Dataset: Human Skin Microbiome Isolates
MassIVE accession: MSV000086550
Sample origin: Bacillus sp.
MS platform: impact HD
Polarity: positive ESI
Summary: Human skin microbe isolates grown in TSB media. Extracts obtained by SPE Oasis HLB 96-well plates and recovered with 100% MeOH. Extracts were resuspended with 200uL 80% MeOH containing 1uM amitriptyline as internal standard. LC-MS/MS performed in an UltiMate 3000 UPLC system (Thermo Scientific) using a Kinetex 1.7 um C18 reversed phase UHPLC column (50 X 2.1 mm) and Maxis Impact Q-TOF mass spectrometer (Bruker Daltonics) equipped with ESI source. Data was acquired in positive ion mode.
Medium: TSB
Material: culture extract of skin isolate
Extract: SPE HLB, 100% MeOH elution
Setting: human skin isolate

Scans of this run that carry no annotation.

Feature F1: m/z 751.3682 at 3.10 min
m/z,Intensity
751.3694,596
490.2339,281
489.2307,915
461.2344,217
392.1736,155
374.1635,153
360.1837,317
343.1872,196
326.1612,585
302.1592,155
263.1260,999
261.1097,594
233.1128,373
209.0746,185
197.1116,397
189.0697,170
171.0578,253
169.1148,313
166.0673,232
136.0539,259
120.0575,164
70.0359,206

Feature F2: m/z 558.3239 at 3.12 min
m/z,Intensity
365.2107,71
361.1868,221
360.1834,773
337.2133,133
264.1293,205
263.1260,999
252.1214,53
245.1153,45
244.1516,116
235.1299,66
217.1175,135
199.1268,37
195.0949,64
183.1303,88
171.1291,87
155.0607,109
137.0572,33
136.0533,272
126.0318,54
120.0570,67
110.0466,35
70.0357,149

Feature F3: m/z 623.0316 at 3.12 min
m/z,Intensity
623.0314,943
558.0138,351
541.0065,96
540.0038,999
477.9851,408
475.9900,235
457.9774,62
455.9829,199
415.9662,144
413.9704,151
393.9638,257
360.1836,87
351.9514,76
331.9444,123
329.9485,46
289.9314,70
263.1260,87
245.1138,195
233.0805,45
218.1206,47
217.1176,297
136.0537,51

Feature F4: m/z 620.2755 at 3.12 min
m/z,Intensity
558.0143,339
541.0061,120
540.0037,999
477.9854,385
475.9900,222
457.9791,61
455.9822,191
415.9659,149
413.9717,151
393.9637,231
360.1840,144
351.9514,79
331.9444,122
289.9308,67
269.9244,46
263.1259,131
245.1144,276
235.1289,56
218.1203,60
217.1179,376
136.0534,80
116.0467,50

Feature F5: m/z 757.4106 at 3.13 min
m/z,Intensity
757.4097,144
589.3044,83
588.3004,239
456.2403,168
438.2290,123
428.2454,200
410.2343,92
357.1699,108
345.1751,105
344.1727,718
343.1519,137
303.1631,205
302.1601,999
286.1295,102
268.1525,79
255.1204,102
245.1133,124
227.0869,222
217.1180,148
199.0902,77
187.0535,114
171.0571,220

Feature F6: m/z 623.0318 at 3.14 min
m/z,Intensity
623.0312,847
558.0150,342
541.0066,90
540.0037,999
477.9855,394
475.9894,245
455.9827,201
415.9671,141
413.9709,153
393.9640,254
360.1831,224
351.9514,104
331.9443,137
263.1261,286
245.1144,471
235.1297,157
218.1206,97
217.1178,758
136.0536,188
120.0573,84
116.0468,99
70.0359,85

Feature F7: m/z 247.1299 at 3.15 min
m/z,Intensity
175.1118,68
174.1088,571
157.0797,35
156.0684,51
154.0523,39
130.9781,38
129.0461,36
121.0596,49
120.0573,999
117.0459,99
113.0099,216
105.0441,81
103.0295,183
100.0497,41
91.0277,64
72.0514,59

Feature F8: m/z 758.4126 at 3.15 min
m/z,Intensity
589.3047,114
588.3000,257
491.2473,78
456.2402,119
438.2278,79
428.2457,121
345.1766,189
344.1728,999
343.1493,87
302.1600,717
286.1278,85
268.1534,97
245.1131,154
229.1016,89
227.0873,371
217.1169,217
199.0903,148
187.0527,97
171.0566,184
143.0614,75
120.0562,100
70.0359,87

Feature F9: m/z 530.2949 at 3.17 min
m/z,Intensity
376.2153,31
302.1380,45
284.1273,82
274.1427,31
230.1424,164
229.1394,999
217.1180,42
183.1307,45
156.0635,45
155.0610,501
127.0634,382
120.0571,86
70.0359,114

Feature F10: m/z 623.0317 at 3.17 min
m/z,Intensity
623.0311,925
558.0140,343
541.0057,90
540.0039,999
477.9851,382
475.9901,218
457.9781,66
455.9830,200
415.9653,131
413.9712,146
393.9635,232
373.9556,46
360.1824,87
353.9478,46
351.9514,93
331.9445,112
289.9324,72
263.1257,120
245.1141,184
235.1295,66
217.1179,288
136.0539,78

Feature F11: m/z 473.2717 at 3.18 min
m/z,Intensity
265.1400,73
264.1281,187
263.1255,999
229.1390,386
217.1182,195
213.1447,132
211.1263,99
201.1081,79
189.0722,74
185.1460,238
183.1307,387
166.0668,75
156.1185,105
156.0563,83
136.0540,110
129.0781,121
127.0648,109
120.0574,337
110.0477,180
86.0693,313
84.0523,131
70.0355,423

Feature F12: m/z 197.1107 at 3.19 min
m/z,Intensity
197.1103,372
180.0829,88
169.1131,262
159.0010,68
155.0548,61
154.0528,999
153.0467,99
150.9487,190
141.1168,100
137.0514,73
132.9355,159
124.9954,109
124.0891,350
116.9607,119
110.0501,77
100.0484,97
98.9501,252
98.0329,374
92.9938,69
72.9082,59
72.0507,124
70.0352,372
